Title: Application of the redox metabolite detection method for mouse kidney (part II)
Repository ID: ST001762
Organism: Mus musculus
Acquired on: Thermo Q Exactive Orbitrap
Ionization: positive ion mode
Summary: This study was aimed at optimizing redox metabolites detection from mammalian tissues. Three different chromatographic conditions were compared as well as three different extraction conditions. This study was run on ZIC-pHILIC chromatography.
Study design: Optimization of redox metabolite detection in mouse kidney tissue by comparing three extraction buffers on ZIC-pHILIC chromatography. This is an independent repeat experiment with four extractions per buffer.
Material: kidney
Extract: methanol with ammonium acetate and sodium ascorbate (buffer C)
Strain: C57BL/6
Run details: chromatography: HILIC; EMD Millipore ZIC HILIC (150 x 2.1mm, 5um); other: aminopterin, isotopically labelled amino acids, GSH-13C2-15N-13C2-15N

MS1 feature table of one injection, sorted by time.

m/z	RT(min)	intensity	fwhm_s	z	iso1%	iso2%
165.028	2.20	4.6e5	22	-	-	-
101.038	2.20	4.5e5	15	-	-	-
240.194	2.22	1.0e6	16	-	-	-
371.327	2.22	8.2e5	18	-	-	-
129.069	2.22	7.7e5	15	-	-	-
237.092	2.22	7.7e5	16	-	-	-
444.368	2.22	4.9e5	15	-	-	-
165.046	2.25	1.0e6	13	-	-	-
813.684	2.25	9.7e5	46	-	-	-
812.544	2.25	6.6e5	18	-	-	-
189.046	2.27	1.0e6	16	-	-	-
165.010	2.27	8.7e5	19	-	-	-
152.026	2.27	7.6e5	16	-	-	-
468.308	2.27	6.6e5	9	-	-	-
442.353	2.27	5.7e5	23	-	-	-
225.081	2.29	9.6e5	9	-	-	-
746.572	2.32	4.0e5	24	-	-	-
718.574	2.32	3.8e5	18	-	-	-
245.185	2.34	1.0e6	9	-	-	-
152.128	2.34	8.7e5	9	-	-	-
130.159	2.34	6.8e5	24	-	-	-
433.331	2.34	4.8e5	16	-	-	-
164.074	2.34	4.3e5	7	-	-	-
772.526	2.34	3.5e5	27	-	-	-
141.010	2.34	3.4e5	12	-	-	-
344.228	2.37	6.8e5	9	-	-	-
774.543	2.37	5.5e5	19	-	-	-
388.305	2.37	5.2e5	9	-	-	-
88.076	2.37	4.4e5	22	-	-	-
78.286	2.37	3.7e5	25	-	-	-
90.066	2.37	2.6e5	19	-	-	-
218.138	2.39	1.0e6	7	-	-	-
298.274	2.39	8.2e5	15	-	-	-
241.179	2.39	7.8e5	7	-	-	-
304.248	2.39	5.9e5	6	-	-	-
386.290	2.39	4.8e5	7	-	-	-
547.357	2.39	3.5e5	13	-	-	-
230.138	2.42	9.1e5	6	-	-	-
300.201	2.42	7.1e5	7	-	-	-
384.274	2.42	5.6e5	9	-	-	-
239.085	2.42	4.9e5	10	-	-	-
737.578	2.42	3.5e5	25	-	-	-
275.142	2.44	9.7e5	4	-	-	-
252.123	2.44	8.6e5	10	-	-	-
288.099	2.44	8.4e5	21	-	-	-
226.143	2.44	7.8e5	6	-	-	-
208.097	2.44	7.7e5	7	-	-	-
270.089	2.44	4.8e5	10	-	-	-
763.598	2.44	3.8e5	27	-	-	-
172.133	2.44	3.7e5	21	-	-	-
347.221	2.44	3.6e5	9	-	-	-
290.096	2.44	2.8e5	19	-	-	-
279.159	2.44	2.2e5	10	-	-	-
416.110	2.47	9.8e5	6	-	-	-
195.076	2.47	9.4e5	6	-	-	-
360.274	2.47	8.4e5	6	-	-	-
265.110	2.47	7.2e5	7	-	-	-
284.196	2.47	6.6e5	18	-	-	-
370.161	2.47	6.4e5	7	-	-	-
133.076	2.47	3.9e5	7	-	-	-
720.554	2.49	3.5e5	19	-	-	-
770.563	2.49	2.7e5	15	-	-	-
223.052	2.49	2.4e5	15	-	-	-
386.137	2.51	3.5e5	13	-	-	-
279.137	2.51	3.3e5	9	-	-	-
149.074	2.51	2.9e5	12	-	-	-
128.107	2.54	6.1e5	15	-	-	-
615.212	2.54	4.1e5	7	-	-	-
787.667	2.54	3.3e5	27	-	-	-
228.232	2.54	2.8e5	207	-	-	-
242.094	2.54	2.8e5	22	-	-	-
407.269	2.54	2.8e5	6	-	-	-
332.243	2.54	2.2e5	25	-	-	-
610.184	2.54	1.9e5	9	-	-	-
90.066	2.54	1.7e5	25	-	-	-
71.990	2.54	1.3e5	7	-	-	-
246.097	2.56	5.4e5	18	-	-	-
228.096	2.56	4.7e5	12	-	-	-
209.073	2.59	9.5e5	15	-	-	-
504.210	2.59	3.4e5	22	-	-	-
205.042	2.59	2.6e5	15	-	-	-
87.399	2.59	1.3e5	22	-	-	-
254.075	2.61	5.1e5	18	-	-	-
158.154	2.61	4.1e5	216	-	-	-
253.082	2.61	3.2e5	19	-	-	-
211.070	2.61	3.1e5	12	-	-	-
726.560	2.61	2.4e5	52	-	-	-
177.112	2.61	2.2e5	13	-	-	-
772.584	2.61	2.1e5	13	-	-	-
212.149	2.64	1.0e6	13	-	-	-
814.687	2.64	4.4e5	26	-	-	-
428.214	2.64	3.5e5	19	-	-	-
844.524	2.64	2.8e5	21	-	-	-
103.054	2.64	2.0e5	18	-	-	-
77.038	2.64	1.9e5	12	-	-	-
219.095	2.64	1.9e5	18	-	-	-
434.335	2.64	1.6e5	25	-	-	-
325.131	2.66	5.4e5	22	-	-	-
473.272	2.66	3.1e5	15	-	-	-
74.098	2.66	3.0e5	10	-	-	-
